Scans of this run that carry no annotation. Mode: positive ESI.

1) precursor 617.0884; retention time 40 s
ProductMz   rel. int. %
=======================
283.0704    100
261.0887    57
140.0685    54
299.0448    26
239.1065    16
141.0720    15
136.0626    13
262.0918    10
104.1070    8
217.1198    8
116.0714    7
91.8894     7
543.1517    6
258.1123    6
285.0692    6
379.1721    6
261.1138    5
277.0644    5

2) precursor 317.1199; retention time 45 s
ProductMz   rel. int. %
=======================
239.1064    100
164.9302    29
239.0142    14
169.9862    13
80.9481     12
104.9925    10
82.9451     6
118.9719    5
239.1313    5
244.8707    5
222.8883    4
121.0292    4
196.8754    3

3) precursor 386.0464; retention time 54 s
ProductMz   rel. int. %
=======================
239.1063    100
174.0389    88
261.0883    60
120.9663    38
119.0106    21
386.0483    16
134.0269    12
234.9984    12
152.0573    5
131.1181    4
97.0282     2

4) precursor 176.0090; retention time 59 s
ProductMz   rel. int. %
=======================
116.0054    100
107.0001    77
146.0071    13
137.0019    11
97.9947     10
125.0108    5
76.9985     3
134.9787    2
86.0035     2

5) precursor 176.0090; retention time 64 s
ProductMz   rel. int. %
=======================
116.0054    100
107.0001    71
146.0072    11
97.9948     8
137.0018    8
134.9785    4
125.0108    4
150.9513    3
76.9986     3
86.0040     3
56.9654     3
152.9895    2
125.0024    2

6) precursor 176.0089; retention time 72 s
ProductMz   rel. int. %
=======================
116.0054    100
107.0000    63
137.0017    11
146.0071    11
97.9948     8
134.9789    7
125.0033    6
150.9512    6
125.0097    6
86.0040     4
56.9654     4
152.9893    4
76.9986     4
157.9906    4
134.9560    3
79.0215     3
158.0027    3

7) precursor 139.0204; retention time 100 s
ProductMz   rel. int. %
=======================
79.0215     100
56.9654     60
116.0055    32
107.0001    22
61.0401     8
86.0038     5
97.9915     5
76.9986     3

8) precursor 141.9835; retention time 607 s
ProductMz   rel. int. %
=======================
86.0038     100
118.9676    91
76.9986     73
101.0033    67
98.0136     62
87.0016     58
89.0083     50
77.9965     29
100.9567    24
95.0093     18
56.9655     16
109.0200    15
59.9310     13
79.0217     13
96.0070     11
107.0191    10
67.9937     8
141.9834    8

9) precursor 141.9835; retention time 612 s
ProductMz   rel. int. %
=======================
118.9675    100
86.0039     75
98.0135     62
87.0017     57
101.0033    54
76.9986     45
89.0082     30
77.9965     25
100.9570    20
59.9308     18
96.0070     15
56.9653     13
109.0192    11
67.9935     10
79.0215     10
110.0175    9
100.0146    9
95.0088     8

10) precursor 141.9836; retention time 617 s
ProductMz   rel. int. %
=======================
118.9676    100
98.0136     53
86.0038     46
76.9987     39
101.0035    39
87.0017     36
100.9569    22
89.0083     21
77.9968     15
59.9310     13
95.0092     12
141.9841    11
100.0146    10
56.9655     9
79.0216     7
96.0070     7
110.0180    6
109.0203    5

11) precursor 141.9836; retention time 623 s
ProductMz   rel. int. %
=======================
118.9675    100
86.0038     72
101.0032    45
98.0133     45
76.9986     28
87.0015     24
100.9569    21
77.9965     21
89.0084     20
59.9308     12
95.0090     11
56.9654     10
141.9836    9
109.0200    9
79.0215     7
96.0062     4
107.0185    4
128.9634    4

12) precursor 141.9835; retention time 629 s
ProductMz   rel. int. %
=======================
118.9675    100
86.0039     47
98.0134     37
101.0034    35
76.9986     33
87.0017     28
100.9570    27
89.0085     14
59.9308     12
77.9965     12
95.0088     11
141.9835    10
56.9653     10
110.0174    8
79.0215     8
107.0181    8
109.0197    7
67.9935     6

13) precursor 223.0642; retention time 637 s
ProductMz   rel. int. %
=======================
223.0636    100
140.9619    83
199.9978    49
158.9723    40
209.0124    32
112.9671    31
176.9810    31
96.9720     21
181.9870    19
57.0703     10
207.0327    10
93.0071     9
116.9435    9
187.8592    8

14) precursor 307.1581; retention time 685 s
ProductMz   rel. int. %
=======================
229.0018    100
214.9862    45
307.1589    43
257.0322    30
213.0078    21
239.0609    20
255.0548    19
241.0388    14
247.0126    13
90.9771     12
225.0431    11
230.9827    11
283.0872    8
267.0897    8
197.0119    7
198.9909    6
180.9816    5

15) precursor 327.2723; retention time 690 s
ProductMz   rel. int. %
=======================
95.0161     100
77.0057     46
327.2727    40
118.0321    9
309.2622    4
69.0703     4
97.1012     3
81.0700     3
95.0856     3
111.1169    2
83.0860     2
145.0676    2

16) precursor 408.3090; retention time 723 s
ProductMz   rel. int. %
=======================
250.1781    100
81.0188     98
94.0264     34
221.1752    29
266.1732    28
206.1518    15
150.0892    15
178.1209    14
164.1047    13
192.1365    13
236.1621    10
136.0737    9
122.0579    8
108.0422    7
248.1619    7
220.1675    5
95.0344     4
137.0812    3

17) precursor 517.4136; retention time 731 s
ProductMz   rel. int. %
=======================
55.0184     100
143.0164    70
145.0119    66
117.0173    37
115.0212    33
144.0200    31
91.0014     25
89.0055     23
56.0218     12
116.0246    10
90.0092     9
145.0219    9
73.0288     8
117.0253    5
201.1830    5
160.1914    4
125.0478    4
73.9716     3

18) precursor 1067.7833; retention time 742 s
ProductMz   rel. int. %
=======================
313.1817    100
553.3780    65
871.3441    10
567.4496    9
781.2348    8
116.0268    8
91.0180     7

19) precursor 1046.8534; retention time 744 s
ProductMz   rel. int. %
=======================
143.0164    100
55.0185     33
115.0214    33
329.2148    28
89.0058     17
161.0270    6
515.4116    4
91.8877     3
73.0288     3
347.2257    2

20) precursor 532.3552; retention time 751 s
ProductMz   rel. int. %
=======================
143.0164    100
55.0185     51
115.0214    36
89.0057     24
329.2151    22
375.1727    11
319.1113    7
105.0008    7
73.0288     5
161.0272    4
57.0703     4
487.2976    4
431.2357    4
59.0610     3
71.0858     3
91.8871     3
263.0480    3
126.0910    3

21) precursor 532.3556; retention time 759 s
ProductMz   rel. int. %
=======================
143.0165    100
55.0185     54
115.0215    40
375.1739    40
89.0057     27
329.2154    21
319.1112    18
431.2367    12
57.0705     11
487.2993    9
532.3535    7
73.0288     7
168.1924    6

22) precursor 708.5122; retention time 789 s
ProductMz   rel. int. %
=======================
495.2665    100
439.2038    63
551.3297    40
383.1412    39
607.3911    31
57.0705     25
663.4551    15
327.0789    14
136.9692    4
55.0295     4
64.9778     3
155.0532    3
55.0274     3
53.9305     2

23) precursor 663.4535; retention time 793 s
ProductMz   rel. int. %
=======================
495.2667    100
439.2042    71
383.1415    51
551.3300    39
57.0704     38
327.0790    26
607.3907    16
55.0296     6
449.0112    4
219.8256    3
65.0702     3
55.0273     3

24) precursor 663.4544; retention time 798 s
ProductMz   rel. int. %
=======================
495.2668    100
439.2038    94
383.1409    72
551.3286    53
57.0705     53
327.0781    46
607.3947    21
147.1173    11
226.9530    8
251.0464    8
620.4457    6
254.2912    5
73.0570     5
72.0304     4
55.0299     4

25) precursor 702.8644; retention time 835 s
ProductMz   rel. int. %
=======================
226.9519    100
158.9644    65
90.9768     54
362.9276    12
294.9399    4
226.9747    3
430.9155    3

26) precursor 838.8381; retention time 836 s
ProductMz   rel. int. %
=======================
226.9519    100
158.9643    60
90.9768     42
362.9270    11
430.9147    6
205.1799    3
201.1030    2
598.0159    2
274.9431    2
174.1072    2
241.9125    2

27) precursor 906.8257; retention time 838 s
ProductMz   rel. int. %
=======================
226.9520    100
158.9644    49
90.9768     41
362.9261    11
430.9144    6
283.0698    5
91.8881     4
182.9912    3
580.0370    2
194.8753    2
725.8950    2
161.0078    2

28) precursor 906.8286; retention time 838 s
ProductMz   rel. int. %
=======================
226.9520    100
158.9642    47
90.9768     34
362.9270    12
91.8871     7
430.9124    5
843.7869    4
610.7498    4
755.9025    4
558.5256    3
207.1938    3
55.0580     3
70.9283     3
84.0374     2

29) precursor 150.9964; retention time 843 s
ProductMz   rel. int. %
=======================
87.0042     100
113.9639    73
77.9991     42
98.0138     38
112.9670    26
110.0202    20
128.0194    19
131.9744    16
89.0085     16
78.0137     14
141.9835    9
100.0245    8
110.0088    8
118.9675    7
68.9432     5
82.0141     5
96.0094     4
62.9904     3

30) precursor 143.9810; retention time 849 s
ProductMz   rel. int. %
=======================
79.0182     100
70.0130     70
88.0233     16
91.0280     14
56.9654     13
61.0078     9
82.0227     8
80.0161     7
71.0109     5
120.9650    4
102.0339    3

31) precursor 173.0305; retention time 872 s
ProductMz   rel. int. %
=======================
150.0144    100
122.0194    57
132.0038    53
149.9407    10
131.9300    9
99.0034     8
113.9638    8
104.0087    6
90.9035     5
173.0302    4
149.9809    3
131.9659    3
130.9669    2
80.9929     2

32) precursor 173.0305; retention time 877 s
ProductMz   rel. int. %
=======================
150.0144    100
122.0194    55
132.0038    50
149.9406    9
113.9639    9
99.0034     8
131.9300    8
104.0088    6
173.0306    4
90.9033     4
149.9810    3
131.9664    3
130.9664    3
148.9770    3
80.9928     2

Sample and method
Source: Mus musculus
Mass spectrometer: Q Exactive
Preparation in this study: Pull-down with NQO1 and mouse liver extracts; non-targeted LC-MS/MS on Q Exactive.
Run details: material: liver extract
Dataset: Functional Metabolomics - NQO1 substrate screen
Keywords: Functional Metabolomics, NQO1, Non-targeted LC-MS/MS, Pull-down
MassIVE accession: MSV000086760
